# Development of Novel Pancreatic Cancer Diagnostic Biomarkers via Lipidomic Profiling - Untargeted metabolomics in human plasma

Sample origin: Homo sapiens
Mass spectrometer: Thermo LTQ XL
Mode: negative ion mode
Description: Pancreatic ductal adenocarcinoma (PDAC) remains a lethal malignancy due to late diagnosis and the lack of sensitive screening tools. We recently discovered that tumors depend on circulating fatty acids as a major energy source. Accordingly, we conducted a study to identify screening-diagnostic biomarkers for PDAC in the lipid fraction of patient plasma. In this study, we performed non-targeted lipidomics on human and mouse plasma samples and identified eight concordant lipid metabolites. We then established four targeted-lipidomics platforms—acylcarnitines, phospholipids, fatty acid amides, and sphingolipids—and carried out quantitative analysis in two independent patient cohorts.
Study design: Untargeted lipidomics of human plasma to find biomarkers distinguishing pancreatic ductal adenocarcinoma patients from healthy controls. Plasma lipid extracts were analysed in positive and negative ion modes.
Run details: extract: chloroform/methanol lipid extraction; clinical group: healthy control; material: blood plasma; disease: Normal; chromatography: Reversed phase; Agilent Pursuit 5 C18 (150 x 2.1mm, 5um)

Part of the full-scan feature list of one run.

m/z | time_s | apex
670.6 | 710 | 2.7e4
249.0 | 713 | 1.8e5
316.9 | 713 | 7.6e4
170.9 | 713 | 3.5e4
306.9 | 713 | 3.4e4
227.0 | 717 | 4.0e4
103.0 | 719 | 1.3e5
138.0 | 743 | 2.5e4
131.1 | 743 | 2.2e4
859.7 | 744 | 4.5e4
159.1 | 744 | 3.2e4
91.0 | 748 | 3.3e4
257.2 | 755 | 2.8e4
271.2 | 755 | 2.5e4
215.2 | 761 | 2.7e4
157.0 | 761 | 2.6e4
243.2 | 761 | 2.6e4
159.1 | 762 | 3.1e4
694.6 | 778 | 6.4e4
684.6 | 778 | 5.9e4
147.0 | 788 | 2.7e4
119.9 | 795 | 3.0e4
159.1 | 797 | 3.3e4
157.0 | 797 | 3.1e4
145.1 | 803 | 3.5e4
119.9 | 822 | 2.0e4
157.0 | 840 | 2.2e4
119.9 | 847 | 3.0e4
229.2 | 853 | 3.1e4
119.9 | 856 | 3.0e4
119.9 | 870 | 2.6e4
384.9 | 881 | 3.1e4
229.2 | 894 | 2.5e4
139.0 | 915 | 2.7e4
130.9 | 916 | 2.9e4
145.1 | 916 | 2.9e4
119.9 | 916 | 2.7e4
130.9 | 926 | 3.1e4
229.2 | 926 | 3.0e4
384.9 | 926 | 2.6e4
384.9 | 944 | 2.7e4
119.9 | 951 | 3.1e4
139.0 | 951 | 2.7e4
130.9 | 956 | 3.7e4
145.1 | 956 | 3.1e4
201.1 | 957 | 3.3e4
130.9 | 967 | 3.1e4
229.2 | 994 | 2.6e4
145.1 | 995 | 2.7e4
384.9 | 996 | 2.8e4
139.0 | 1019 | 5.3e4
62.0 | 1019 | 5.2e4
130.9 | 1019 | 3.7e4
94.9 | 1019 | 3.1e4
147.0 | 1021 | 1.5e5
119.9 | 1021 | 8.2e4
105.0 | 1039 | 6.8e4
170.9 | 1041 | 6.7e4
249.0 | 1043 | 4.1e5
316.9 | 1043 | 2.0e5
238.9 | 1043 | 1.2e5
306.9 | 1043 | 8.0e4
384.9 | 1043 | 7.7e4
362.9 | 1045 | 9.3e4
378.9 | 1046 | 7.2e4
295.0 | 1047 | 1.5e5
227.0 | 1049 | 3.4e5
91.0 | 1049 | 2.7e5
148.9 | 1049 | 1.3e5
216.9 | 1049 | 1.0e5
159.0 | 1050 | 6.6e5
273.0 | 1050 | 1.3e5
288.9 | 1050 | 2.5e5
304.9 | 1050 | 1.4e5
278.9 | 1050 | 7.4e4
232.9 | 1053 | 1.0e5
191.9 | 1053 | 8.2e4
166.9 | 1054 | 6.2e4
91.0 | 1065 | 6.6e5
147.0 | 1065 | 2.0e5
344.0 | 1065 | 7.7e4
119.9 | 1074 | 1.3e5
205.0 | 1081 | 6.2e4
89.0 | 1085 | 8.5e4
91.0 | 1096 | 7.1e5
205.0 | 1111 | 5.1e4
91.0 | 1116 | 1.7e6
205.0 | 1119 | 5.1e4
91.0 | 1122 | 1.7e6
173.1 | 1125 | 6.6e4
119.9 | 1129 | 7.2e4
91.0 | 1133 | 2.0e6
91.0 | 1139 | 9.7e5
91.0 | 1142 | 9.6e5
205.0 | 1144 | 6.4e4
91.0 | 1151 | 3.0e6
205.0 | 1161 | 5.8e4
91.0 | 1166 | 6.8e5
91.0 | 1174 | 9.8e5
157.0 | 1188 | 5.5e4
